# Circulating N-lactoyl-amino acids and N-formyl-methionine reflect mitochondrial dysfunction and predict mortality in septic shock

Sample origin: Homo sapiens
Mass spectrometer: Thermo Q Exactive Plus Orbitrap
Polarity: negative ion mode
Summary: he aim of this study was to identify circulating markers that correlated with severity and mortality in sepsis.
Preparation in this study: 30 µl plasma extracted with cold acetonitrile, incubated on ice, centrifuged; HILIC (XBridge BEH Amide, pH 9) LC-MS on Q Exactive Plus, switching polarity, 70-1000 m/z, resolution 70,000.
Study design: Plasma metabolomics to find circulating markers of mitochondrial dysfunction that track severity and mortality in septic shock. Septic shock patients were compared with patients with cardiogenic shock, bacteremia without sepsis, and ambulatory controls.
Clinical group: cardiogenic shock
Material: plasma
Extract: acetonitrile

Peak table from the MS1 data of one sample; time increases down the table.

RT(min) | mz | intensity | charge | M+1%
6.65 | 248.973 | 1.5e5 | - | -
6.65 | 86.025 | 1.3e5 | - | -
6.66 | 935.195 | 3.4e5 | - | -
6.66 | 112.937 | 3.0e5 | - | -
6.68 | 143.082 | 8.0e5 | - | -
6.68 | 114.056 | 6.2e5 | - | -
6.68 | 87.032 | 2.9e5 | - | -
6.68 | 973.140 | 2.2e5 | - | -
6.68 | 158.046 | 1.2e5 | - | -
6.70 | 157.098 | 7.7e5 | - | -
6.70 | 989.104 | 6.9e5 | - | -
6.70 | 292.100 | 6.2e5 | - | -
6.70 | 77.298 | 6.1e5 | - | -
6.70 | 82.259 | 5.5e5 | - | -
6.70 | 697.016 | 5.4e5 | - | -
6.70 | 86.025 | 5.2e5 | - | -
6.70 | 215.067 | 4.5e5 | - | -
6.70 | 369.060 | 4.2e5 | - | -
6.70 | 168.006 | 4.1e5 | - | -
6.70 | 625.114 | 3.7e5 | - | -
6.70 | 169.977 | 3.6e5 | - | -
6.70 | 73.023 | 3.3e5 | - | -
6.70 | 288.393 | 3.0e5 | - | -
6.70 | 293.812 | 2.6e5 | - | -
6.70 | 88.039 | 2.5e5 | - | -
6.70 | 244.001 | 2.4e5 | - | -
6.70 | 171.077 | 2.3e5 | - | -
6.70 | 101.048 | 2.2e5 | - | -
6.70 | 636.084 | 2.0e5 | - | -
6.70 | 100.040 | 1.4e5 | - | -
6.72 | 96.970 | 4.6e5 | - | -
6.72 | 337.021 | 3.8e5 | - | -
6.72 | 116.072 | 1.9e5 | - | -
6.72 | 189.088 | 1.9e5 | - | -
6.72 | 203.068 | 1.7e5 | - | -
6.72 | 174.041 | 1.5e5 | - | -
6.74 | 366.986 | 2.8e5 | - | -
6.74 | 426.997 | 1.3e5 | - | -
6.76 | 348.105 | 2.4e5 | - | -
6.76 | 96.009 | 1.3e5 | - | -
6.78 | 191.010 | 6.8e5 | - | -
6.78 | 87.009 | 6.4e5 | - | -
6.78 | 205.035 | 4.1e5 | - | -
6.78 | 91.030 | 2.9e5 | - | -
6.78 | 191.006 | 2.0e5 | - | -
6.78 | 272.071 | 1.7e5 | - | -
6.78 | 391.008 | 1.5e5 | - | -
6.78 | 143.021 | 1.4e5 | - | -
6.78 | 606.160 | 8.7e4 | - | -
6.78 | 372.971 | 5.4e4 | - | -
6.78 | 242.985 | 3.9e4 | - | -
6.78 | 140.961 | 3.7e4 | - | -
6.80 | 89.025 | 8.0e5 | - | -
6.80 | 665.085 | 2.4e5 | - | -
6.80 | 191.034 | 1.5e5 | - | -
6.80 | 627.139 | 1.4e5 | - | -
6.80 | 122.022 | 1.4e5 | - | -
6.80 | 703.032 | 1.3e5 | - | -
6.80 | 250.987 | 1.3e5 | - | -
6.80 | 191.050 | 1.2e5 | - | -
6.80 | 687.068 | 1.2e5 | - | -
6.80 | 291.140 | 1.1e5 | - | -
6.80 | 219.014 | 1.1e5 | - | -
6.80 | 209.030 | 1.0e5 | - | -
6.80 | 411.032 | 7.4e4 | - | -
6.82 | 129.019 | 6.2e5 | 1 | 8
6.82 | 73.030 | 5.3e5 | - | -
6.82 | 85.030 | 4.7e5 | - | -
6.82 | 307.078 | 3.3e5 | - | -
6.82 | 293.997 | 1.5e5 | - | -
6.82 | 331.079 | 1.3e5 | - | -
6.82 | 115.076 | 1.3e5 | - | -
6.82 | 337.040 | 1.2e5 | - | -
6.82 | 336.051 | 5.5e4 | - | -
6.82 | 227.087 | 5.1e4 | - | -
6.82 | 116.934 | 3.5e4 | - | -
6.82 | 158.994 | 3.4e4 | - | -
6.82 | 148.040 | 3.1e4 | - | -
6.82 | 76.032 | 2.6e4 | - | -
6.84 | 87.009 | 7.5e5 | - | -
6.84 | 100.986 | 2.4e5 | - | -
6.84 | 314.055 | 1.4e5 | - | -
6.84 | 149.009 | 1.2e5 | - | -
6.84 | 305.063 | 1.0e5 | - | -
6.84 | 154.999 | 1.0e5 | - | -
6.84 | 217.016 | 9.5e4 | - | -
6.84 | 725.015 | 8.2e4 | - | -
6.84 | 157.087 | 5.8e4 | - | -
6.84 | 235.046 | 5.0e4 | - | -
6.84 | 385.007 | 3.3e4 | - | -
6.84 | 140.999 | 2.6e4 | - | -
6.86 | 347.003 | 7.4e5 | 1 | 8
6.86 | 294.993 | 5.6e5 | 1 | 8
6.86 | 212.075 | 2.5e5 | - | -
6.86 | 401.069 | 1.6e5 | - | -
6.86 | 709.049 | 7.6e4 | - | -
6.86 | 130.999 | 4.6e4 | - | -
6.86 | 658.068 | 3.1e4 | - | -
6.88 | 449.153 | 5.7e5 | 1 | 19
6.88 | 280.043 | 2.0e5 | - | -
6.88 | 190.929 | 1.2e5 | - | -
6.88 | 224.072 | 8.1e4 | - | -
6.88 | 530.031 | 6.7e4 | - | -
6.88 | 407.090 | 5.8e4 | - | -
6.88 | 114.936 | 5.1e4 | - | -
6.88 | 223.082 | 4.8e4 | - | -
6.88 | 106.059 | 4.6e4 | - | -
6.88 | 130.041 | 3.8e4 | - | -
6.88 | 505.093 | 3.3e4 | - | -
6.88 | 706.042 | 3.3e4 | - | -
6.88 | 81.991 | 2.8e4 | - | -
6.88 | 116.025 | 2.7e4 | - | -
6.90 | 335.047 | 5.1e5 | - | -
6.90 | 344.005 | 3.8e5 | - | -
6.90 | 147.030 | 3.8e5 | 1 | 7
6.90 | 433.015 | 3.7e5 | 1 | 16
6.90 | 357.029 | 2.5e5 | - | -
6.90 | 515.018 | 1.0e5 | - | -
6.90 | 74.025 | 1.0e5 | - | -
6.90 | 141.012 | 9.0e4 | - | -
6.90 | 392.132 | 8.9e4 | - | -
6.90 | 473.008 | 7.4e4 | - | -
6.90 | 123.902 | 7.1e4 | - | -
6.90 | 199.170 | 6.0e4 | - | -
6.90 | 261.073 | 5.6e4 | - | -
6.90 | 300.005 | 4.2e4 | - | -
6.90 | 141.073 | 3.1e4 | - | -
6.90 | 530.992 | 3.1e4 | - | -
6.90 | 83.014 | 3.1e4 | - | -
6.90 | 671.102 | 2.9e4 | - | -
6.92 | 335.157 | 7.9e4 | - | -
6.92 | 122.025 | 7.0e4 | - | -
6.92 | 373.003 | 6.7e4 | - | -
6.92 | 368.986 | 5.9e4 | - | -
6.92 | 731.032 | 4.3e4 | - | -
6.94 | 342.000 | 6.8e5 | - | -
6.94 | 73.030 | 5.9e5 | - | -
6.94 | 105.038 | 1.2e5 | - | -
6.94 | 439.032 | 1.2e5 | - | -
6.94 | 213.002 | 7.4e4 | - | -
6.94 | 295.005 | 5.6e4 | - | -
6.94 | 137.996 | 3.3e4 | - | -
6.94 | 191.042 | 3.3e4 | - | -
6.94 | 538.980 | 3.1e4 | - | -
6.96 | 204.971 | 1.9e5 | - | -
6.96 | 448.989 | 1.2e5 | - | -
6.96 | 141.023 | 8.1e4 | - | -
6.96 | 293.135 | 8.0e4 | - | -
6.96 | 144.976 | 4.8e4 | - | -
6.96 | 247.057 | 4.8e4 | - | -
6.96 | 80.012 | 4.6e4 | - | -
6.96 | 365.988 | 4.0e4 | - | -
6.96 | 299.156 | 3.7e4 | - | -
6.96 | 555.010 | 3.6e4 | - | -
6.96 | 162.049 | 3.4e4 | - | -
6.96 | 465.991 | 2.9e4 | - | -
6.98 | 83.025 | 7.4e5 | - | -
6.98 | 73.030 | 5.4e5 | - | -
6.98 | 94.981 | 4.1e5 | - | -
6.98 | 100.986 | 3.0e5 | - | -
6.98 | 137.036 | 1.1e5 | - | -
6.98 | 142.996 | 9.1e4 | - | -
6.98 | 103.004 | 6.5e4 | - | -
6.98 | 118.942 | 5.6e4 | - | -
6.98 | 270.943 | 4.8e4 | - | -
6.98 | 470.970 | 4.0e4 | - | -
6.98 | 521.035 | 3.6e4 | - | -
7.00 | 253.032 | 1.6e5 | - | -
7.00 | 286.974 | 9.2e4 | - | -
7.00 | 164.978 | 4.6e4 | - | -
7.02 | 117.016 | 9.8e4 | - | -
7.02 | 143.108 | 6.8e4 | - | -
7.02 | 134.018 | 5.0e4 | - | -
7.02 | 158.912 | 3.0e4 | - | -
7.04 | 101.025 | 2.9e5 | - | -
7.04 | 307.151 | 1.6e5 | 1 | 14
7.04 | 313.172 | 1.1e5 | - | -
7.04 | 165.019 | 6.3e4 | - | -
7.04 | 138.037 | 3.3e4 | - | -
7.04 | 370.981 | 3.1e4 | - | -
7.04 | 641.017 | 2.9e4 | - | -
7.06 | 151.984 | 1.6e5 | - | -
7.06 | 300.991 | 1.6e5 | - | -
7.06 | 296.038 | 1.5e5 | - | -
7.06 | 343.002 | 1.2e5 | - | -
7.06 | 276.973 | 6.3e4 | - | -
7.06 | 380.958 | 5.7e4 | - | -
7.06 | 575.072 | 4.1e4 | - | -
7.06 | 569.054 | 4.1e4 | - | -
7.06 | 597.054 | 3.4e4 | - | -
7.06 | 591.036 | 3.4e4 | - | -
7.06 | 117.997 | 3.2e4 | - | -
7.06 | 122.036 | 3.0e4 | - | -
7.06 | 122.008 | 3.0e4 | - | -
7.06 | 613.019 | 2.9e4 | - | -
7.06 | 464.997 | 2.9e4 | - | -
7.08 | 120.012 | 6.4e5 | - | -
7.08 | 260.999 | 6.1e5 | 1 | 8
7.08 | 240.015 | 1.0e5 | - | -
7.08 | 115.004 | 8.1e4 | - | -
